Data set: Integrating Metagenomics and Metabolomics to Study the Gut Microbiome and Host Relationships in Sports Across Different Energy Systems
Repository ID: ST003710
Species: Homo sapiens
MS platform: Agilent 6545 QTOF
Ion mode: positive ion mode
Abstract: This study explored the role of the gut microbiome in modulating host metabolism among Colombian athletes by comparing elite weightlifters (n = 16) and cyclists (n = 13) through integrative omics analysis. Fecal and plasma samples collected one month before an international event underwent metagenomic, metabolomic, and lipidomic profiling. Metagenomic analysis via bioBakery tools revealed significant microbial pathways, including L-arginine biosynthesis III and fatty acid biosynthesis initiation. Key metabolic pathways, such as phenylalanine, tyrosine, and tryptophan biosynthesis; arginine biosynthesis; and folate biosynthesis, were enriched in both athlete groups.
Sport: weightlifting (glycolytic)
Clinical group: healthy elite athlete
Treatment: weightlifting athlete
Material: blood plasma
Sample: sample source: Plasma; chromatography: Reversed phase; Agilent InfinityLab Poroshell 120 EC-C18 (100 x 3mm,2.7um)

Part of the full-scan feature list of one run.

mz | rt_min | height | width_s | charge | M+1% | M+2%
719.583 | 15.99 | 2.4e3 | 13 | - | - | -
458.349 | 15.99 | 2.4e3 | 5 | - | - | -
62.929 | 15.99 | 2.2e3 | 8 | - | - | -
541.449 | 15.99 | 2.0e3 | 4 | - | - | -
212.238 | 15.99 | 1.7e3 | 10 | - | - | -
864.504 | 15.99 | 1.7e3 | 51 | - | - | -
123.117 | 16.01 | 2.7e3 | 18 | - | - | -
117.091 | 16.01 | 2.3e3 | 4 | - | - | -
744.689 | 16.02 | 1.9e3 | 10 | - | - | -
833.685 | 16.02 | 1.9e3 | 5 | - | - | -
730.579 | 16.04 | 4.5e3 | 11 | - | - | -
537.414 | 16.04 | 3.1e3 | 6 | - | - | -
794.719 | 16.04 | 2.1e3 | 10 | - | - | -
223.064 | 16.04 | 1.6e3 | 11 | - | - | -
612.557 | 16.06 | 5.9e3 | 4 | - | - | -
700.526 | 16.06 | 5.1e3 | 8 | - | - | -
720.555 | 16.06 | 3.4e3 | 92 | - | - | -
748.611 | 16.06 | 2.9e3 | 116 | - | - | -
851.269 | 16.06 | 1.7e3 | 6 | - | - | -
284.296 | 16.07 | 5.5e3 | 4 | - | - | -
551.634 | 16.07 | 2.0e3 | 17 | - | - | -
794.059 | 16.07 | 1.9e3 | 11 | - | - | -
838.688 | 16.07 | 1.6e3 | 16 | - | - | -
433.368 | 16.09 | 6.3e3 | 6 | 1 | 33 | -
415.357 | 16.09 | 3.2e3 | 5 | - | - | -
776.607 | 16.09 | 2.3e3 | 52 | - | - | -
523.437 | 16.11 | 8.5e3 | 4 | - | - | -
341.179 | 16.11 | 6.2e3 | 4 | - | - | -
656.496 | 16.11 | 5.6e3 | 5 | - | - | -
824.614 | 16.11 | 4.2e3 | 10 | - | - | -
740.522 | 16.11 | 4.1e3 | 50 | - | - | -
778.574 | 16.11 | 4.0e3 | 35 | - | - | -
740.557 | 16.11 | 3.8e3 | 11 | - | - | -
617.476 | 16.11 | 3.3e3 | 6 | - | - | -
824.646 | 16.11 | 2.8e3 | 36 | - | - | -
283.263 | 16.11 | 2.1e3 | 15 | - | - | -
770.517 | 16.11 | 2.1e3 | 10 | - | - | -
850.614 | 16.11 | 2.0e3 | 38 | - | - | -
746.505 | 16.11 | 2.0e3 | 16 | - | - | -
848.616 | 16.11 | 1.9e3 | 29 | - | - | -
419.316 | 16.12 | 9.1e3 | 33 | - | - | -
858.598 | 16.12 | 8.1e3 | 6 | 1 | 56 | -
753.586 | 16.12 | 8.1e3 | 6 | - | - | -
491.372 | 16.12 | 7.6e3 | 6 | 1 | 31 | -
752.558 | 16.12 | 7.0e3 | 52 | - | - | -
798.629 | 16.12 | 7.0e3 | 47 | - | - | -
467.374 | 16.12 | 6.3e3 | 4 | - | - | -
816.626 | 16.12 | 6.3e3 | 6 | - | - | -
835.660 | 16.12 | 5.9e3 | 17 | - | - | -
821.623 | 16.12 | 5.4e3 | 155 | - | - | -
726.617 | 16.12 | 5.1e3 | 11 | - | - | -
850.567 | 16.12 | 4.9e3 | 10 | - | - | -
821.531 | 16.12 | 4.6e3 | 8 | - | - | -
815.573 | 16.12 | 4.6e3 | 7 | - | - | -
614.599 | 16.12 | 4.4e3 | 6 | - | - | -
842.603 | 16.12 | 4.3e3 | 6 | - | - | -
741.560 | 16.12 | 4.2e3 | 15 | - | - | -
447.347 | 16.12 | 4.1e3 | 8 | - | - | -
844.621 | 16.12 | 4.0e3 | 4 | 1 | 50 | -
265.253 | 16.12 | 3.7e3 | 5 | - | - | -
184.088 | 16.12 | 3.6e3 | 39 | - | - | -
751.548 | 16.12 | 3.3e3 | 41 | - | - | -
1096.749 | 16.12 | 3.1e3 | 5 | - | - | -
831.632 | 16.12 | 2.9e3 | 8 | - | - | -
121.028 | 16.12 | 2.8e3 | 28 | - | - | -
441.299 | 16.12 | 2.6e3 | 7 | - | - | -
749.551 | 16.12 | 2.6e3 | 23 | - | - | -
878.701 | 16.12 | 2.6e3 | 111 | - | - | -
477.395 | 16.12 | 2.6e3 | 5 | - | - | -
391.352 | 16.12 | 2.6e3 | 7 | - | - | -
697.528 | 16.12 | 2.5e3 | 6 | - | - | -
638.573 | 16.12 | 2.4e3 | 4 | - | - | -
840.589 | 16.12 | 2.4e3 | 9 | - | - | -
451.380 | 16.12 | 2.4e3 | 5 | - | - | -
755.586 | 16.12 | 2.2e3 | 22 | - | - | -
872.557 | 16.12 | 2.2e3 | 6 | - | - | -
505.426 | 16.12 | 2.1e3 | 8 | - | - | -
561.487 | 16.12 | 2.1e3 | 9 | - | - | -
884.504 | 16.12 | 2.1e3 | 9 | - | - | -
336.327 | 16.12 | 1.6e3 | 27 | - | - | -
1003.281 | 16.12 | 1.5e3 | 16 | - | - | -
615.460 | 16.14 | 6.5e3 | 4 | 1 | 55 | -
610.506 | 16.14 | 5.1e3 | 4 | - | - | -
847.544 | 16.14 | 2.1e3 | 10 | - | - | -
875.652 | 16.14 | 1.6e3 | 10 | - | - | -
720.589 | 16.15 | 3.5e3 | 176 | - | - | -
748.579 | 16.15 | 3.5e3 | 13 | - | - | -
121.072 | 16.15 | 2.0e3 | 24 | - | - | -
865.525 | 16.15 | 1.8e3 | 27 | - | - | -
463.377 | 16.15 | 1.7e3 | 5 | - | - | -
405.374 | 16.17 | 7.1e3 | 5 | - | - | -
77.941 | 16.17 | 2.5e3 | 8 | - | - | -
848.649 | 16.17 | 2.3e3 | 34 | - | - | -
717.559 | 16.17 | 2.3e3 | 13 | - | - | -
612.470 | 16.19 | 4.7e3 | 5 | - | - | -
719.575 | 16.19 | 2.4e3 | 17 | - | - | -
857.718 | 16.19 | 1.8e3 | 14 | - | - | -
719.540 | 16.19 | 1.6e3 | 5 | - | - | -
799.633 | 16.20 | 2.5e3 | 41 | - | - | -
535.399 | 16.22 | 4.5e3 | 5 | - | - | -
